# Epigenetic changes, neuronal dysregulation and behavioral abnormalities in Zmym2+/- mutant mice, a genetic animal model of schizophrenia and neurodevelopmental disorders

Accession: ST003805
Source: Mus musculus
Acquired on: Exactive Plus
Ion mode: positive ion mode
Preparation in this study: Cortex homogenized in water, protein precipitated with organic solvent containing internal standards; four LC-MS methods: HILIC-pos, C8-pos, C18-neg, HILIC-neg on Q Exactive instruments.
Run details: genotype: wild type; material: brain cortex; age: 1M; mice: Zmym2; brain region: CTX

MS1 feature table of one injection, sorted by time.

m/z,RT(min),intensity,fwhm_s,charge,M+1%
398.952,13.53,8.2e4,119,-,-
418.880,13.54,2.5e5,153,-,-
445.875,13.54,1.4e5,95,-,-
299.045,13.54,8.1e4,122,-,-
488.918,13.54,7.8e4,78,-,-
428.835,13.55,9.0e4,47,-,-
317.324,13.55,2.6e5,261,-,-
300.916,13.55,7.8e4,57,-,-
267.925,13.56,8.1e4,114,-,-
556.905,13.56,8.1e4,62,-,-
230.890,13.56,2.2e5,61,-,-
232.928,13.56,3.1e5,129,-,-
404.313,13.56,1.0e5,208,-,-
474.833,13.57,2.1e5,91,-,-
383.904,13.57,7.9e4,93,-,-
298.042,13.57,5.7e5,166,-,-
330.068,13.57,2.6e5,147,-,-
258.944,13.58,1.5e5,116,-,-
513.863,13.58,8.4e4,67,-,-
279.955,13.58,1.1e5,97,-,-
494.935,13.60,1.0e5,105,-,-
243.215,13.61,1.3e5,175,-,-
220.934,13.61,4.0e5,177,-,-
322.952,13.61,3.5e5,82,1,19
290.925,13.64,2.5e5,76,-,-
265.940,13.64,1.1e5,97,-,-
253.946,13.64,1.0e5,123,-,-
292.956,13.65,3.3e5,171,-,-
298.877,13.65,1.4e5,56,-,-
366.865,13.65,8.1e4,42,-,-
360.943,13.66,2.3e5,175,-,-
484.884,13.66,2.3e5,102,-,-
318.965,13.66,1.2e5,92,-,-
546.855,13.66,1.1e5,66,-,-
434.017,13.66,9.0e4,128,-,-
394.919,13.66,8.8e4,133,-,-
314.931,13.66,8.5e4,108,-,-
339.947,13.66,7.9e4,97,-,-
293.935,13.66,7.9e4,111,-,-
354.926,13.66,5.0e5,139,-,-
315.916,13.66,2.5e5,121,-,-
264.961,13.66,8.3e4,143,-,-
247.929,13.67,2.0e5,113,-,-
292.924,13.67,1.6e5,96,-,-
362.886,13.67,1.2e5,75,-,-
350.892,13.67,6.7e5,144,-,-
480.850,13.67,2.8e5,120,1,10
416.897,13.67,2.4e5,90,-,-
542.821,13.67,1.6e5,98,-,-
417.368,13.67,1.5e5,262,-,-
336.931,13.67,1.4e5,86,-,-
364.977,13.67,1.3e5,149,-,-
387.937,13.67,7.2e4,80,-,-
412.863,13.68,5.0e5,128,-,-
394.295,13.68,1.9e5,209,-,-
283.908,13.69,8.0e4,84,-,-
286.939,13.71,4.1e5,141,1,9
428.000,13.71,1.1e5,94,-,-
552.872,13.72,1.5e5,90,-,-
261.908,13.72,1.5e5,103,-,-
422.914,13.73,3.0e5,136,1,9
224.968,13.73,2.6e5,159,-,-
456.889,13.73,7.9e4,95,-,-
614.842,13.74,7.9e4,81,-,-
316.053,13.75,1.9e5,136,-,-
304.949,13.76,8.9e4,91,-,-
426.947,13.82,1.5e5,132,-,-
428.930,13.87,8.0e4,138,-,-
296.989,14.05,2.1e5,127,-,-
370.063,14.06,1.3e5,121,-,-
436.998,14.08,8.7e4,21,-,-
419.363,14.14,8.2e4,175,1,26
381.967,14.16,7.0e4,19,-,-
734.569,14.21,7.1e5,1,-,-
788.616,14.21,4.6e5,2,-,-
788.617,14.36,1.7e5,1,1,51
231.907,14.36,1.3e5,11,-,-
299.895,14.37,1.1e5,14,-,-
344.876,14.40,1.8e5,6,1,7
412.863,14.41,1.1e5,6,1,10
228.933,14.42,1.7e5,7,-,-
296.921,14.43,1.1e5,7,-,-
788.616,14.46,1.0e5,2,1,59
836.544,14.50,1.0e5,10,1,54
278.233,14.63,1.4e5,34,-,-
